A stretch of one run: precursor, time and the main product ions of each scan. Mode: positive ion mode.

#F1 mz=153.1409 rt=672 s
153.141 100
125.105 5
96.086 4
111.097 4

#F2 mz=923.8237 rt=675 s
226.952 100
243.938 19
158.967 18
362.935 16
447.895 15
380.933 10
244.986 9
448.014 9
430.887 8
270.979 8

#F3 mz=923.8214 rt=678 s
226.953 100
362.929 23
243.939 21
158.968 20
447.897 12
379.914 10
294.939 10
311.001 9
310.920 9
311.928 9

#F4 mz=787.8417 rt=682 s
184.075 100
226.951 65
243.939 21
158.967 15
244.971 14
362.933 12
312.045 11
176.063 11
200.956 10
185.075 9

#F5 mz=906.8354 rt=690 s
226.954 100
362.925 43
430.914 27
294.940 13
158.966 6
498.889 4

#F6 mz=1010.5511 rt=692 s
226.950 100
158.957 14
430.916 14
362.916 12
294.936 7
200.940 7
270.972 6
406.940 6
227.951 5
447.892 5

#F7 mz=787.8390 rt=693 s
184.075 100
226.952 87
158.969 21
243.947 17
185.080 14
243.914 13
312.041 12
135.002 11
200.955 11
270.977 10

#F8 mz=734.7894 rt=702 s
226.952 100
158.966 34
362.932 20
227.955 10
270.984 10
670.620 8
200.955 8
160.980 8
175.002 7
670.562 7

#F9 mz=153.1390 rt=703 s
153.141 100
96.084 6
125.109 5
96.060 3
109.080 3
98.088 3

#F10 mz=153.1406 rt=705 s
153.141 100
96.080 11
125.107 10
111.097 7
98.090 6
116.046 5
137.113 4

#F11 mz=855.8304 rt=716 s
226.952 100
243.937 28
447.894 16
312.037 15
379.921 14
135.003 14
362.930 14
430.899 12
244.982 11
158.960 11

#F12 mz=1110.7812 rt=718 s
430.915 100
226.948 61
498.897 33
702.856 28
566.878 28
362.930 24
634.892 22
430.849 22
432.911 17
294.936 13

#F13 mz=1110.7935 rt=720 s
430.910 100
226.952 47
362.930 44
498.892 38
566.887 30
634.866 26
226.924 22
294.938 12
158.966 11
702.859 10

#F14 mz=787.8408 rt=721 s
184.074 100
226.950 73
243.945 23
158.966 19
185.079 12
362.933 11
135.005 10
311.923 9
228.956 8
379.914 8

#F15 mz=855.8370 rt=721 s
226.950 100
379.904 17
158.961 17
243.939 16
362.918 13
447.899 13
430.905 10
311.937 9
243.896 9
200.947 8

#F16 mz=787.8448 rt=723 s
184.072 100
226.950 88
243.946 26
362.924 20
312.040 19
158.966 15
311.929 13
146.985 13
294.937 13
158.951 10

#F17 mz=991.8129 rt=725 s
226.951 100
447.906 34
430.915 31
362.926 26
158.962 17
243.947 17
270.978 15
379.900 14
294.935 13
135.002 11

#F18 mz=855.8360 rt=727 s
226.951 100
243.941 29
244.979 15
158.968 12
430.920 12
362.926 10
336.940 8
146.984 8
379.898 8
227.952 7

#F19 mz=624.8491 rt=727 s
622.031 100
226.953 24
623.032 23
200.949 19
216.924 19
158.966 18
540.007 14
477.991 9
621.870 5
218.910 5

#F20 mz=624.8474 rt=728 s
622.028 100
226.953 34
623.026 29
216.924 24
540.006 21
200.953 20
477.983 11
475.998 11
455.992 10
218.923 7

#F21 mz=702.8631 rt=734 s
226.951 100
184.074 23
158.964 17
362.923 10
430.911 5

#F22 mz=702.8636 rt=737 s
226.951 100
184.075 22
158.966 21
362.924 11
430.911 6
294.940 5

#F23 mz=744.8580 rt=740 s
200.952 100
184.074 52
226.953 28
336.925 23
270.978 9
185.074 8
158.974 8
404.921 7
158.953 7
684.507 7

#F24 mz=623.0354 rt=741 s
540.008 100
623.031 99
477.988 47
558.017 43
475.994 25
541.008 22
413.974 20
393.966 18
331.953 15
415.980 15

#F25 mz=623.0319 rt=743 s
623.036 100
540.006 93
477.989 39
558.012 34
475.995 28
455.984 25
393.973 21
413.971 17
415.977 16
331.951 15

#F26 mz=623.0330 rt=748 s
540.008 100
623.037 93
477.988 42
558.015 32
475.993 23
393.974 21
455.985 19
415.971 15
413.975 13
331.951 13

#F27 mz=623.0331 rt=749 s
540.005 100
623.029 90
477.989 43
558.013 33
475.993 22
455.986 21
393.969 21
413.976 19
415.968 17
541.008 15

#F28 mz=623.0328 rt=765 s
540.006 100
623.032 89
477.987 37
558.014 29
393.968 22
475.995 21
455.987 18
415.972 15
413.978 14
331.953 13

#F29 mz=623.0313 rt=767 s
540.005 100
623.031 98
477.991 37
558.017 36
393.968 22
475.997 20
455.984 19
413.977 14
415.974 13
351.961 11

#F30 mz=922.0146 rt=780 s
922.014 100
789.990 9
491.385 5
301.150 4
554.833 3
731.917 3

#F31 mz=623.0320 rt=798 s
540.005 100
623.032 89
477.989 38
558.018 32
475.993 24
393.970 22
455.988 21
413.978 15
415.971 13
331.952 11

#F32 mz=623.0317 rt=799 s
540.007 100
623.032 96
477.990 46
558.016 34
475.992 26
393.969 25
455.989 20
415.970 16
331.953 15
413.976 15

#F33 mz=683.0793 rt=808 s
622.030 100
622.989 19
621.946 17
540.001 7
539.954 6
477.988 4

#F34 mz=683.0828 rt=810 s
622.030 100
623.037 11
540.007 11
602.045 6
621.872 5
621.828 4

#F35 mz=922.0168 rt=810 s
922.016 100
790.031 4
622.025 3
789.962 3

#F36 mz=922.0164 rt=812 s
922.005 100
789.998 8
678.000 3

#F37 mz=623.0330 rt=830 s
540.006 100
623.032 94
477.990 40
558.016 34
393.970 23
475.994 22
455.988 21
413.974 15
541.012 14
415.973 14

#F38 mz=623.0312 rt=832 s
540.005 100
623.031 88
477.989 41
558.017 32
393.969 24
475.994 24
455.987 20
413.976 16
415.974 14
541.009 13

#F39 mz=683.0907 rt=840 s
622.029 100
621.952 19
623.006 15
623.040 10
540.022 10
352.933 5
558.021 5

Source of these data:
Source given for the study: animalia
Instrument: maXis
Preparation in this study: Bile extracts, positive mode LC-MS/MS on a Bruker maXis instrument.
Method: positive mode LC-MS/MS, maXis
Material: bile
Data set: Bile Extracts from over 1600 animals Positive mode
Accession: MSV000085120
